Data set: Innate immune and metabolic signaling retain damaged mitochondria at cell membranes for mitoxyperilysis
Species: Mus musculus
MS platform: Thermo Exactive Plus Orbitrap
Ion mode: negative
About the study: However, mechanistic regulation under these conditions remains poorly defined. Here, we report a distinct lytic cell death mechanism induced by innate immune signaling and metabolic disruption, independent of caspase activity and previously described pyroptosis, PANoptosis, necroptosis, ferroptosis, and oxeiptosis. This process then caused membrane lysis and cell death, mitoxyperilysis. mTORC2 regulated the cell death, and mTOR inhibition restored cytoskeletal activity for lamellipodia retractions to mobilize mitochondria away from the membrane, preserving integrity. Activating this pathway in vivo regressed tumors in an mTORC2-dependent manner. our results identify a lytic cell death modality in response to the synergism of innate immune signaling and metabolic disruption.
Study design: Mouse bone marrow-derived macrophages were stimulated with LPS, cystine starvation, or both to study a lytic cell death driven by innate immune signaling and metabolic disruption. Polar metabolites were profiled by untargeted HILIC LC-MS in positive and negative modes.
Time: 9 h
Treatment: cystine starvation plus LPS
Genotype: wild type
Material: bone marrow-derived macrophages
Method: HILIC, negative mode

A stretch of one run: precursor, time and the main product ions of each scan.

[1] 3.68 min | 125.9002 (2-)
53.7583 | 1
55.1353 | 1
55.5864 | 1
60.5095 | 1
63.1900 | 1
63.8416 | 1
65.1905 | 1
67.8148 | 1
73.7273 | 1
74.5859 | 1
78.1005 | 1
84.1768 | 1
85.6391 | 1
91.6333 | 3
108.1822 | 1
112.3092 | 1
125.8999 | 100
137.5187 | 1

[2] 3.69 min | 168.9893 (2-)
81.4781 | 6
91.6328 | 7
91.6357 | 6
97.0660 | 42
99.3614 | 7
125.7121 | 6
127.6185 | 7
127.9874 | 8
130.5346 | 6
131.5112 | 6
144.7072 | 7
150.9583 | 7
159.6036 | 7
168.9895 | 100

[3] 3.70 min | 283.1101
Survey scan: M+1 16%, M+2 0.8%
69.9378 | 1
84.0989 | 1
96.9597 | 1
124.9103 | 1
183.1398 | 1
201.2590 | 1
267.0801 | 1
270.9425 | 1
283.1105 | 100

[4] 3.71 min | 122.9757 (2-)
52.4864 | 1
55.4274 | 1
61.9506 | 2
65.2185 | 2
66.6365 | 1
67.7422 | 2
68.0357 | 2
79.9571 | 54
82.0739 | 2
91.6339 | 4
94.9808 | 43
101.4425 | 2
107.9036 | 2
111.8395 | 2
122.9758 | 100
131.2460 | 2
134.4714 | 2
137.1492 | 2

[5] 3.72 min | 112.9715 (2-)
52.6186 | 1
54.2843 | 1
56.0657 | 1
57.0958 | 1
57.1797 | 1
65.5938 | 1
66.2016 | 1
68.9953 | 15
70.1208 | 1
70.3719 | 1
81.9528 | 9
83.4357 | 1
91.6345 | 1
97.9479 | 2
112.9716 | 100

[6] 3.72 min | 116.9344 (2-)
99.9258 | 70
116.9345 | 100

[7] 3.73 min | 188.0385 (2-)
79.9570 | 15
80.0503 | 3
80.9649 | 7
106.9809 | 10
188.0388 | 100

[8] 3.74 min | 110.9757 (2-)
79.9571 | 9
80.9649 | 2
95.9522 | 2
110.9758 | 100

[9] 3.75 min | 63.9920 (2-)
63.9921 | 100

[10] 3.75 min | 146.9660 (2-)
61.9878 | 100

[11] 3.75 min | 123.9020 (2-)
63.1268 | 1
65.5209 | 1
67.3993 | 1
85.4255 | 1
85.5424 | 1
86.3437 | 1
104.4922 | 1
107.5976 | 1
115.6113 | 1
118.7081 | 1
119.2801 | 1
123.9021 | 100

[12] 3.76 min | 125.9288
58.9900 | 1
63.9831 | 1
78.0097 | 1
125.9289 | 100
